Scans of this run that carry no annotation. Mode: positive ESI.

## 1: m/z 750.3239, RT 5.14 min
above 20% of base peak | 336.120 / 437.198 / 337.126
5-20% | 438.196 / 439.214 / 683.973 / 253.011 / 168.073 / 748.173 / 655.031 / 669.819 / 421.241
below 5% | 305.213 / 327.075 / 377.232 / 454.962 / 559.030 / 709.024

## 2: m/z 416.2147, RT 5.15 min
above 20% of base peak | 119.085
5-20% | 135.078 / 120.086
below 5% | 414.383 / 414.066 / 281.145 / 115.055 / 328.268 / 341.101 / 188.118 / 189.044 / 278.109 / 147.068 / 395.121 / 221.148

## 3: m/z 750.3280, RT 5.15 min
above 20% of base peak | 336.121 / 437.195 / 438.200
5-20% | 337.129 / 285.039 / 334.107 / 168.864 / 164.938 / 360.052 / 747.458 / 379.001 / 437.125 / 702.968
below 5% | 127.037 / 169.020 / 487.003 / 338.127 / 624.957

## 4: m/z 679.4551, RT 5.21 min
above 20% of base peak | 679.462
5-20% | 628.190 / 475.038 / 564.298 / 441.054 / 500.870 / 641.012 / 204.952 / 437.194 / 595.462 / 608.978 / 658.977 / 282.008 / 653.870 / 676.930 / 164.892 / 390.017 / 304.988

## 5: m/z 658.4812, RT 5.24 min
above 20% of base peak | 117.089 / 233.173 / 176.135 / 175.135
5-20% | 115.076 / 465.339 / 291.219 / 658.480 / 189.113 / 314.168 / 426.318 / 108.088 / 293.225 / 376.003 / 417.192 / 602.026 / 243.122 / 298.963

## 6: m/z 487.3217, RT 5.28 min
above 20% of base peak | 487.326
5-20% | 311.275 / 429.834 / 291.018 / 82.946 / 101.000 / 465.206 / 387.267 / 429.234

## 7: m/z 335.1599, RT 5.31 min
above 20% of base peak | 335.158 / 308.096 / 207.104 / 212.999 / 199.146 / 280.229 / 331.190 / 277.178 / 302.171 / 89.058 / 163.951 / 295.883
5-20% | 227.199 / 331.838

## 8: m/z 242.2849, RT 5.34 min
above 20% of base peak | 242.286
below 5% | 218.874 / 80.945 / 205.018

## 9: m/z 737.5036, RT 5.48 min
above 20% of base peak | 737.511
5-20% | 233.180 / 735.306 / 212.896 / 733.533 / 319.090
below 5% | 649.983 / 170.960 / 264.891 / 557.145 / 231.022 / 582.837 / 259.150 / 338.123 / 662.491 / 255.152 / 372.042 / 600.914

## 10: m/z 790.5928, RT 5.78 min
above 20% of base peak | 790.594
5-20% | 235.096 / 117.092 / 407.296 / 637.058 / 626.015 / 175.134 / 766.946 / 542.906 / 774.563 / 133.084 / 215.130 / 294.223 / 347.015 / 460.942 / 787.025 / 107.085 / 487.061

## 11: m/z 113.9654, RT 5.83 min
above 20% of base peak | 113.964 / 90.947
5-20% | 108.958 / 100.941

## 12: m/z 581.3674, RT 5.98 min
above 20% of base peak | 581.363
5-20% | 317.166 / 258.735
below 5% | 129.091 / 504.364 / 524.965 / 495.836 / 265.072 / 330.918 / 499.823 / 579.360 / 506.018 / 355.984 / 284.039 / 307.233 / 515.006 / 500.336 / 271.147

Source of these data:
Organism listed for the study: Homo sapiens
Acquired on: maXis
Study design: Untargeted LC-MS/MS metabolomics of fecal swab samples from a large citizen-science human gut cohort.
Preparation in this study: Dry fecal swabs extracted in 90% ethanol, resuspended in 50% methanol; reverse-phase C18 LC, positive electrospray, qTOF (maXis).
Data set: AmericanGut3K dataset
Keywords: Fecal
